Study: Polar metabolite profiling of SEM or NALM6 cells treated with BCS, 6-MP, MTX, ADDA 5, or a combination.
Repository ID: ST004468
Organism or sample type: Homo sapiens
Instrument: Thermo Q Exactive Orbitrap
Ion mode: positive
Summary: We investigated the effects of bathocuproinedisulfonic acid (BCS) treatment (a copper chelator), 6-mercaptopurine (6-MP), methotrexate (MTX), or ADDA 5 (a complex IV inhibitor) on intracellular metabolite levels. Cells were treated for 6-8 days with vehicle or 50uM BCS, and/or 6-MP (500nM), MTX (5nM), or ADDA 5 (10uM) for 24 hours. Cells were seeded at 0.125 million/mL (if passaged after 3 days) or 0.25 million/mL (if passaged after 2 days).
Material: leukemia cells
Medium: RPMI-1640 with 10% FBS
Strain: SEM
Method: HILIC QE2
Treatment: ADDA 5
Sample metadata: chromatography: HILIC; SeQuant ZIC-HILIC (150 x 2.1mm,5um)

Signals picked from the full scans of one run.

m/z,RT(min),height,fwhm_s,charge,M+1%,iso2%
269.076,8.23,9.8e5,20,-,-,-
295.113,8.23,7.7e5,23,-,-,-
426.096,8.23,4.4e5,31,-,-,-
173.021,8.23,4.3e5,10,-,-,-
318.092,8.23,3.6e5,12,-,-,-
138.032,8.23,2.0e5,10,-,-,-
306.014,8.23,1.9e5,7,-,-,-
163.071,8.23,1.8e5,23,-,-,-
252.096,8.23,1.6e5,9,-,-,-
95.060,8.23,1.6e5,12,-,-,-
224.066,8.23,1.4e5,9,-,-,-
286.103,8.26,1.0e6,42,-,-,-
373.123,8.26,3.4e5,37,-,-,-
88.039,8.26,2.5e5,12,-,-,-
264.107,8.26,2.3e5,45,-,-,-
331.044,8.26,1.9e5,9,-,-,-
397.134,8.26,1.7e5,16,-,-,-
242.077,8.26,1.7e5,12,-,-,-
174.059,8.26,1.1e5,9,-,-,-
160.060,8.28,1.0e6,15,-,-,-
199.071,8.28,8.8e5,15,-,-,-
305.001,8.28,7.0e5,10,-,-,-
272.087,8.28,4.9e5,35,-,-,-
300.994,8.28,4.6e5,12,-,-,-
181.061,8.28,3.8e5,23,-,-,-
180.087,8.28,3.5e5,20,-,-,-
112.039,8.28,3.5e5,40,-,-,-
332.108,8.28,3.4e5,37,-,-,-
98.984,8.28,2.6e5,10,-,-,-
150.066,8.28,2.6e5,9,-,-,-
236.150,8.28,2.4e5,7,-,-,-
452.089,8.28,2.1e5,25,-,-,-
305.097,8.31,1.1e6,81,-,-,-
143.045,8.31,9.2e5,12,-,-,-
438.100,8.31,6.1e5,10,-,-,-
301.102,8.31,4.5e5,37,-,-,-
262.103,8.31,4.3e5,26,-,-,-
129.066,8.31,3.6e5,12,-,-,-
472.109,8.31,3.4e5,7,-,-,-
125.035,8.31,2.3e5,10,-,-,-
361.086,8.31,2.3e5,19,-,-,-
248.124,8.31,1.9e5,37,-,-,-
231.050,8.31,1.8e5,12,-,-,-
240.098,8.31,1.8e5,47,-,-,-
163.050,8.31,1.6e5,9,-,-,-
288.118,8.31,1.5e5,13,-,-,-
433.330,8.31,1.4e5,18,-,-,-
260.124,8.31,1.3e5,10,-,-,-
190.071,8.33,9.6e5,25,-,-,-
241.082,8.33,5.0e5,31,-,-,-
285.071,8.33,4.8e5,29,-,-,-
303.049,8.33,3.9e5,10,-,-,-
177.050,8.33,3.3e5,10,-,-,-
298.093,8.33,2.7e5,9,-,-,-
399.087,8.33,1.9e5,13,-,-,-
371.107,8.33,1.9e5,12,-,-,-
398.118,8.33,1.9e5,38,-,-,-
326.088,8.33,1.3e5,9,-,-,-
226.082,8.33,1.2e5,10,-,-,-
366.074,8.33,1.2e5,9,-,-,-
319.124,8.36,9.4e5,15,-,-,-
513.146,8.36,5.5e5,51,-,-,-
666.131,8.36,5.2e5,15,-,-,-
360.111,8.36,1.8e5,10,-,-,-
550.114,8.36,1.5e5,6,-,-,-
463.118,8.38,8.2e5,18,1,24,-
381.053,8.38,6.8e5,12,-,-,-
192.041,8.38,5.5e5,20,-,-,-
192.043,8.38,4.2e5,20,-,-,-
445.108,8.38,2.9e5,21,-,-,-
460.203,8.38,1.8e5,10,-,-,-
275.134,8.38,1.8e5,12,-,-,-
306.100,8.38,1.5e5,13,-,-,-
332.060,8.40,4.6e5,20,-,-,-
380.118,8.40,3.0e5,32,-,-,-
245.113,8.40,1.7e5,22,-,-,-
253.081,8.40,1.7e5,10,-,-,-
231.061,8.40,1.7e5,13,-,-,-
178.123,8.40,1.6e5,51,-,-,-
260.112,8.40,1.3e5,10,-,-,-
140.034,8.43,8.1e5,18,-,-,-
315.080,8.43,7.8e5,47,-,-,-
216.086,8.43,6.9e5,34,-,-,-
204.050,8.43,6.7e5,22,-,-,-
290.098,8.43,3.0e5,26,-,-,-
357.081,8.43,2.6e5,16,-,-,-
349.087,8.43,2.5e5,59,-,-,-
236.014,8.43,2.1e5,10,-,-,-
124.087,8.43,2.1e5,66,-,-,-
160.024,8.43,1.9e5,12,-,-,-
195.061,8.43,1.8e5,54,-,-,-
381.038,8.43,1.7e5,6,-,-,-
336.072,8.43,1.6e5,9,-,-,-
130.050,8.45,1.1e6,29,-,-,-
261.071,8.45,8.9e5,25,-,-,-
291.081,8.45,4.6e5,25,-,-,-
397.073,8.45,4.4e5,15,-,-,-
280.102,8.45,3.6e5,59,-,-,-
349.075,8.45,2.8e5,12,-,-,-
194.085,8.45,2.6e5,87,-,-,-
291.051,8.45,2.5e5,10,-,-,-
311.087,8.45,2.4e5,23,-,-,-
232.092,8.45,2.3e5,31,-,-,-
277.199,8.45,2.1e5,70,-,-,-
327.081,8.45,2.0e5,7,-,-,-
173.044,8.45,1.7e5,26,-,-,-
337.076,8.45,1.6e5,9,-,-,-
161.096,8.45,1.5e5,107,-,-,-
288.070,8.48,7.0e5,22,-,-,-
147.076,8.48,6.1e5,19,-,-,-
344.058,8.48,4.6e5,21,-,-,-
243.061,8.48,4.4e5,18,-,-,-
345.103,8.48,4.4e5,12,-,-,-
364.097,8.48,4.2e5,13,-,-,-
192.057,8.48,3.9e5,20,-,-,-
404.129,8.48,3.5e5,67,-,-,-
270.060,8.48,3.3e5,12,-,-,-
147.040,8.48,3.2e5,7,-,-,-
246.108,8.48,3.1e5,18,-,-,-
193.047,8.48,2.6e5,16,-,-,-
72.044,8.48,2.3e5,41,-,-,-
372.139,8.48,2.1e5,29,-,-,-
284.097,8.48,1.8e5,10,-,-,-
233.065,8.48,1.6e5,10,-,-,-
333.092,8.50,1.1e6,23,-,-,-
292.113,8.50,9.5e5,16,-,-,-
265.102,8.50,8.2e5,16,-,-,-
153.066,8.50,6.2e5,21,-,-,-
415.080,8.50,4.8e5,72,-,-,-
433.091,8.50,4.0e5,28,-,-,-
374.118,8.50,3.6e5,47,-,-,-
346.123,8.50,3.5e5,25,-,-,-
362.107,8.50,3.0e5,38,-,-,-
320.097,8.50,3.0e5,35,-,-,-
138.019,8.50,2.8e5,22,-,-,-
301.066,8.50,2.4e5,40,-,-,-
234.077,8.50,2.3e5,70,-,-,-
407.020,8.50,2.1e5,19,-,-,-
168.011,8.50,1.8e5,7,-,-,-
232.100,8.50,1.8e5,20,-,-,-
427.096,8.50,1.5e5,15,-,-,-
150.076,8.53,9.7e5,22,-,-,-
164.055,8.53,9.7e5,25,-,-,-
316.063,8.53,7.8e5,15,-,-,-
318.081,8.53,7.5e5,16,-,-,-
273.071,8.53,6.4e5,29,-,-,-
405.113,8.53,6.2e5,59,-,-,-
488.150,8.53,6.0e5,25,-,-,-
228.061,8.53,5.5e5,13,-,-,-
337.030,8.53,4.7e5,12,-,-,-
291.068,8.53,4.2e5,12,-,-,-
464.084,8.53,4.0e5,7,-,-,-
286.055,8.53,3.9e5,22,-,-,-
346.057,8.53,3.1e5,9,-,-,-
319.019,8.53,3.1e5,9,-,-,-
324.092,8.53,2.7e5,37,-,-,-
272.039,8.53,2.5e5,9,-,-,-
366.102,8.53,2.3e5,16,-,-,-
385.086,8.53,2.2e5,32,-,-,-
110.024,8.53,1.8e5,22,-,-,-
304.113,8.55,8.2e5,42,-,-,-
302.097,8.55,7.7e5,21,-,-,-
183.076,8.55,7.1e5,21,-,-,-
128.034,8.55,6.5e5,44,-,-,-
143.056,8.55,4.4e5,9,-,-,-
297.068,8.55,4.3e5,16,-,-,-
314.084,8.55,3.1e5,12,-,-,-
118.050,8.55,3.0e5,19,-,-,-
234.060,8.55,2.9e5,28,-,-,-
469.038,8.55,2.7e5,6,-,-,-
100.039,8.55,2.4e5,15,-,-,-
401.213,8.55,2.2e5,20,-,-,-
363.102,8.55,2.2e5,26,-,-,-
365.118,8.55,2.2e5,44,-,-,-
350.107,8.55,2.1e5,48,-,-,-
423.124,8.55,1.9e5,56,-,-,-
256.263,8.55,1.9e5,22,-,-,-
379.134,8.55,1.9e5,81,-,-,-
312.092,8.55,1.6e5,15,-,-,-
171.113,8.58,1.1e6,88,-,-,-
142.050,8.58,9.5e5,21,-,-,-
175.071,8.58,7.9e5,13,-,-,-
456.070,8.58,4.6e5,16,-,-,-
392.118,8.58,4.4e5,18,-,-,-
176.055,8.58,3.8e5,25,-,-,-
205.082,8.58,3.8e5,16,-,-,-
339.102,8.58,3.2e5,28,-,-,-
354.102,8.58,3.1e5,16,-,-,-
260.087,8.58,3.1e5,12,-,-,-
378.102,8.58,3.1e5,57,-,-,-
351.102,8.58,2.9e5,19,-,-,-
357.139,8.58,2.9e5,37,-,-,-
300.070,8.58,2.5e5,51,-,-,-
301.053,8.58,2.5e5,13,-,-,-
345.042,8.58,2.4e5,9,-,-,-
124.039,8.58,2.2e5,35,-,-,-
113.023,8.58,2.1e5,16,-,-,-
361.075,8.58,2.1e5,19,-,-,-
336.139,8.58,1.9e5,19,-,-,-
413.081,8.58,1.8e5,16,-,-,-
139.039,8.58,1.7e5,12,-,-,-
434.093,8.58,1.6e5,13,-,-,-
146.045,8.60,9.8e5,19,-,-,-
209.077,8.60,9.8e5,19,-,-,-
340.076,8.60,8.5e5,10,-,-,-
210.061,8.60,8.4e5,19,-,-,-
274.092,8.60,8.2e5,13,-,-,-
227.066,8.60,8.1e5,44,-,-,-
206.102,8.60,7.6e5,23,-,-,-
179.040,8.60,7.1e5,9,-,-,-
719.056,8.60,6.9e5,9,-,-,-
347.058,8.60,6.4e5,10,-,-,-
239.139,8.60,6.1e5,23,-,-,-
129.018,8.60,5.9e5,12,-,-,-
391.052,8.60,5.7e5,9,-,-,-
218.066,8.60,5.4e5,18,-,-,-
184.024,8.60,5.4e5,16,-,-,-
292.066,8.60,5.0e5,19,-,-,-
338.341,8.60,4.2e5,16,-,-,-
401.068,8.60,4.0e5,13,-,-,-
158.045,8.60,4.0e5,65,-,-,-
384.102,8.60,3.9e5,18,-,-,-
395.046,8.60,3.8e5,7,-,-,-
139.002,8.60,3.4e5,9,-,-,-
375.091,8.60,3.3e5,16,-,-,-
314.097,8.60,3.2e5,29,-,-,-
389.055,8.60,3.2e5,7,-,-,-
274.055,8.60,2.8e5,23,-,-,-
332.146,8.60,2.8e5,16,-,-,-
389.118,8.60,2.7e5,41,-,-,-
143.034,8.60,2.0e5,16,-,-,-
407.081,8.60,2.0e5,16,-,-,-
183.040,8.60,1.9e5,10,-,-,-
402.113,8.60,1.9e5,59,-,-,-
330.081,8.60,1.8e5,22,-,-,-
209.048,8.60,1.7e5,7,-,-,-
336.052,8.62,1.1e6,10,-,-,-
275.076,8.62,1.1e6,31,-,-,-
349.123,8.62,1.1e6,13,-,-,-
499.056,8.62,1.0e6,7,-,-,-
448.050,8.62,9.8e5,9,-,-,-
104.071,8.62,9.5e5,69,-,-,-
177.043,8.62,8.1e5,10,-,-,-
501.053,8.62,8.0e5,7,-,-,-
342.043,8.62,7.8e5,10,-,-,-
332.095,8.62,7.5e5,12,-,-,-
497.059,8.62,7.3e5,9,-,-,-
225.071,8.62,6.2e5,19,-,-,-
442.058,8.62,5.9e5,7,-,-,-
393.049,8.62,5.5e5,10,-,-,-
307.065,8.62,5.3e5,13,-,-,-
285.046,8.62,5.1e5,9,-,-,-
366.131,8.62,4.7e5,9,-,-,-
396.113,8.62,4.4e5,10,-,-,-
157.013,8.62,4.4e5,9,-,-,-
335.107,8.62,4.3e5,29,-,-,-
261.060,8.62,4.2e5,13,-,-,-
450.047,8.62,4.1e5,9,-,-,-
146.165,8.62,4.0e5,28,-,-,-
283.049,8.62,3.9e5,7,-,-,-
503.050,8.62,3.8e5,9,-,-,-
111.008,8.62,3.8e5,15,-,-,-
287.043,8.62,3.8e5,9,-,-,-
186.040,8.62,3.5e5,21,-,-,-
144.029,8.62,3.5e5,21,-,-,-
707.074,8.62,3.5e5,10,-,-,-
248.040,8.62,3.5e5,7,-,-,-
103.058,8.62,3.4e5,12,-,-,-
181.037,8.62,3.0e5,6,-,-,-
432.124,8.62,2.9e5,29,-,-,-
207.061,8.62,2.4e5,6,-,-,-
172.024,8.62,1.9e5,19,-,-,-
495.062,8.62,1.8e5,6,-,-,-
352.123,8.62,1.8e5,38,-,-,-
338.097,8.65,9.4e5,16,-,-,-
111.019,8.65,8.5e5,9,-,-,-
310.112,8.65,5.9e5,13,-,-,-
204.063,8.65,5.6e5,10,-,-,-
85.039,8.65,4.7e5,7,-,-,-
189.051,8.65,3.9e5,16,-,-,-
218.113,8.65,3.9e5,21,-,-,-
228.050,8.65,3.7e5,15,-,-,-
124.073,8.65,3.6e5,9,-,-,-
141.029,8.65,3.1e5,10,-,-,-
276.118,8.65,2.2e5,15,-,-,-
106.086,8.65,2.2e5,32,-,-,-
129.029,8.65,2.1e5,6,-,-,-
114.055,8.67,1.1e6,15,-,-,-
412.117,8.67,7.4e5,7,-,-,-
170.045,8.67,6.9e5,10,-,-,-
113.034,8.67,6.3e5,22,-,-,-
149.034,8.67,5.8e5,16,-,-,-
385.134,8.67,2.6e5,13,-,-,-
328.113,8.67,2.6e5,47,-,-,-
221.076,8.67,2.4e5,15,-,-,-
176.092,8.67,2.3e5,10,-,-,-
306.014,8.67,1.6e5,7,-,-,-
145.049,8.67,1.5e5,13,-,-,-
294.109,8.70,5.2e5,12,-,-,-
364.134,8.70,2.1e5,23,-,-,-
104.107,8.72,1.1e6,6,-,-,-
255.059,8.72,7.4e5,22,-,-,-
399.249,8.72,1.5e5,26,-,-,-
355.067,8.75,6.0e5,29,-,-,-
258.121,8.75,5.9e5,13,-,-,-
322.124,8.75,5.1e5,13,-,-,-
297.100,8.75,1.9e5,15,-,-,-
424.144,8.75,1.5e5,12,-,-,-
198.185,8.75,1.4e5,22,-,-,-
314.107,8.77,4.2e5,21,-,-,-
135.095,8.77,2.9e5,15,-,-,-
71.073,8.77,1.9e5,12,-,-,-
151.086,8.77,1.5e5,16,-,-,-
416.997,8.77,1.4e5,12,-,-,-
346.087,8.77,1.3e5,9,-,-,-
124.999,8.80,9.8e5,15,-,-,-
280.091,8.80,9.6e5,15,1,15,-
390.059,8.80,9.4e5,19,-,-,-
199.060,8.80,3.6e5,23,-,-,-
86.096,8.80,2.8e5,13,-,-,-
98.984,8.80,2.5e5,16,-,-,-
666.130,8.80,1.9e5,12,-,-,-
124.087,8.80,1.8e5,37,-,-,-
383.071,8.80,1.5e5,24,-,-,-
251.123,8.82,9.6e5,13,-,-,-
319.063,8.82,8.2e5,31,-,-,-
259.107,8.82,5.5e5,15,-,-,-
159.076,8.82,4.9e5,16,-,-,-
395.014,8.82,3.4e5,16,-,-,-
363.069,8.82,2.7e5,10,-,-,-
414.059,8.82,2.0e5,15,-,-,-
432.143,8.82,1.6e5,13,-,-,-
377.165,8.82,1.5e5,9,-,-,-
110.071,8.84,7.2e5,29,-,-,-
164.085,8.84,5.0e5,16,-,-,-
307.113,8.84,3.3e5,53,-,-,-
213.048,8.84,3.3e5,25,-,-,-
309.129,8.84,2.8e5,16,-,-,-
405.208,8.84,2.4e5,15,-,-,-
355.022,8.84,2.0e5,16,-,-,-
258.132,8.84,2.0e5,12,-,-,-
290.098,8.84,1.3e5,13,-,-,-
368.108,8.84,1.1e5,16,-,-,-
341.097,8.84,1.0e5,16,-,-,-
284.076,8.87,2.3e5,12,-,-,-
316.113,8.87,1.6e5,16,-,-,-
190.050,8.87,1.5e5,35,-,-,-
391.063,8.87,1.3e5,15,-,-,-
266.065,8.87,1.3e5,7,-,-,-
189.037,8.87,1.2e5,6,-,-,-
348.092,8.87,1.2e5,15,-,-,-
408.113,8.89,8.7e5,28,1,18,18
379.097,8.89,3.3e5,15,-,-,-
322.113,8.89,3.1e5,10,-,-,-
315.068,8.89,2.8e5,32,-,-,-
180.113,8.89,2.5e5,63,-,-,-
297.057,8.89,2.3e5,12,-,-,-
189.196,8.89,1.9e5,35,-,-,-
406.097,8.89,1.8e5,25,-,-,-
329.097,8.89,1.7e5,12,-,-,-
431.079,8.89,1.1e5,15,-,-,-
227.183,8.89,1.0e5,16,-,-,-
293.086,8.92,9.0e5,32,-,-,-
380.081,8.92,6.5e5,15,-,-,-
177.087,8.92,4.5e5,23,-,-,-
428.093,8.92,3.4e5,15,-,-,-
429.124,8.92,2.8e5,15,-,-,-
282.081,8.92,2.5e5,44,-,-,-
164.067,8.92,2.2e5,23,-,-,-
285.104,8.92,1.9e5,7,-,-,-
248.095,8.92,1.8e5,13,-,-,-
164.091,8.92,1.7e5,26,-,-,-
212.103,8.92,1.6e5,32,-,-,-
401.081,8.92,1.5e5,21,-,-,-
345.075,8.92,1.4e5,15,-,-,-
357.091,8.92,1.3e5,16,-,-,-
207.061,8.92,1.3e5,15,-,-,-
452.090,8.92,1.2e5,18,-,-,-
231.061,8.92,1.2e5,12,-,-,-
130.159,8.92,1.1e5,16,-,-,-
419.081,8.94,6.8e5,16,1,22,-
207.097,8.94,6.3e5,12,-,-,-
383.011,8.94,4.4e5,12,-,-,-
119.045,8.94,3.6e5,15,-,-,-
267.118,8.94,3.2e5,16,-,-,-
194.052,8.94,2.8e5,13,-,-,-
343.076,8.94,2.4e5,45,-,-,-
362.107,8.94,2.3e5,41,-,-,-
582.988,8.94,2.2e5,22,-,-,-
415.097,8.94,1.7e5,26,-,-,-
122.071,8.94,1.4e5,16,-,-,-
543.156,8.94,1.3e5,15,-,-,-
455.089,8.94,1.3e5,16,-,-,-
186.040,8.94,1.3e5,7,-,-,-
380.118,8.94,1.0e5,9,-,-,-
391.097,8.97,9.5e5,10,1,15,-
223.092,8.97,8.0e5,15,-,-,-
248.035,8.97,4.4e5,7,-,-,-
123.040,8.97,4.0e5,26,-,-,-
379.086,8.97,3.0e5,12,-,-,-
